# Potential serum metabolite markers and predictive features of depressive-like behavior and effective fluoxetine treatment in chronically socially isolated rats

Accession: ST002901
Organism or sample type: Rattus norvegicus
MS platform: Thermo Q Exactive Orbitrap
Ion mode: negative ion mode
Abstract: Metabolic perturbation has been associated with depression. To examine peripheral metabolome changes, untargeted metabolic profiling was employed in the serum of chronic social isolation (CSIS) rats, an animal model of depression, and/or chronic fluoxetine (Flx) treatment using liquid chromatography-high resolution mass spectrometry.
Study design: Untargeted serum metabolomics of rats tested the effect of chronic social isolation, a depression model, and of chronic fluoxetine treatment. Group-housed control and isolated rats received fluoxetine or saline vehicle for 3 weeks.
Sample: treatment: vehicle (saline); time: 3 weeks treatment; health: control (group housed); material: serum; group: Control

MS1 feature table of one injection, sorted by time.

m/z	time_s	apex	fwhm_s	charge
140.9876	77	2.7e4	14	-
126.9064	77	1.7e4	14	-
514.2839	77	1.1e4	14	-
225.1137	81	1.7e5	14	-
153.0568	81	1.2e5	14	-
427.2619	81	1.1e5	14	-
414.2133	81	1.1e5	10	-
149.0249	81	1.0e5	14	-
152.0365	81	7.2e4	17	-
122.0261	81	6.2e4	14	-
125.9302	81	6.1e4	37	-
173.1191	81	4.9e4	14	-
315.1967	81	4.4e4	10	-
437.2907	84	4.9e5	10	-
365.2365	84	4.7e5	14	-
351.2177	84	2.8e5	10	-
163.0411	84	2.2e5	27	-
143.0361	84	2.0e5	27	-
199.0983	84	1.8e5	10	-
215.0930	84	7.4e4	14	-
194.0828	84	7.3e4	10	-
197.0825	84	7.1e4	14	-
125.0984	84	5.4e4	10	-
241.1449	84	5.2e4	10	-
227.0930	84	4.8e4	10	-
301.2018	84	4.3e4	10	-
251.1291	84	3.9e4	14	-
283.1552	84	3.6e4	10	-
271.1550	84	3.3e4	10	-
269.1393	84	2.9e4	10	-
263.0495	87	4.7e5	21	-
134.8662	87	2.1e5	20	-
136.8644	87	8.7e4	23	-
156.0673	87	8.4e4	24	-
217.1085	87	8.4e4	14	-
144.9247	87	6.3e4	14	-
453.2855	91	5.8e5	13	-
91.0043	91	3.9e5	95	-
132.8691	91	3.7e5	36	-
195.8116	91	1.1e5	29	-
261.0070	94	4.8e5	16	-
217.0720	94	4.6e5	20	-
157.0516	94	2.1e5	17	-
142.0520	94	1.4e5	30	-
79.9548	94	1.2e5	20	-
203.0567	97	4.5e5	20	-
89.0304	97	4.5e5	13	-
120.9024	97	3.6e5	16	-
89.0113	97	2.1e5	13	-
162.8949	97	2.0e5	16	-
160.8978	97	1.7e5	20	-
295.0282	97	6.0e4	26	-
230.1036	100	3.5e5	20	-
85.0299	100	2.5e5	20	-
203.0932	100	1.5e5	20	-
155.8752	100	6.2e4	33	-
245.0488	104	4.0e5	13	-
324.0005	104	1.8e5	23	-
147.0133	104	1.7e5	10	-
136.8928	104	8.3e4	36	-
265.0750	107	5.3e5	10	-
474.1533	107	4.0e5	10	-
188.9504	107	2.8e5	29	-
75.0090	107	1.7e5	42	-
276.0180	107	1.2e5	13	-
293.1062	107	1.2e5	13	-
389.0912	110	4.5e5	13	-
89.0021	110	4.2e5	23	-
247.0280	110	2.7e5	16	-
100.9345	110	2.5e5	36	-
221.0127	110	1.6e5	32	-
101.0255	110	1.3e5	13	-
251.0958	110	1.3e5	10	-
115.9221	110	9.4e4	26	-
885.5501	110	9.3e4	39	-
231.9319	110	6.6e4	52	-
231.0681	110	6.1e4	19	-
207.0338	110	5.8e4	10	-
188.0030	113	1.8e5	13	-
278.9999	113	1.7e5	19	-
174.0780	113	1.3e5	13	-
164.9872	113	1.2e5	10	-
157.0127	113	5.9e4	20	-
219.0514	113	5.5e4	13	-
115.0050	117	4.0e5	10	-
159.0308	117	7.8e4	26	-
264.9658	117	7.3e4	13	-
353.0334	117	5.2e4	16	-
248.0961	117	3.7e4	19	-
160.8431	117	3.0e4	16	-
162.8402	117	2.9e4	42	-
231.0335	120	4.7e5	13	1
192.9818	120	3.6e5	13	-
152.9874	120	3.2e5	13	-
243.0332	120	2.8e5	13	-
177.0235	120	2.4e5	13	-
258.0443	120	2.2e5	13	-
273.0437	120	2.0e5	13	-
191.0028	120	1.9e5	10	-
116.9299	120	1.6e5	26	-
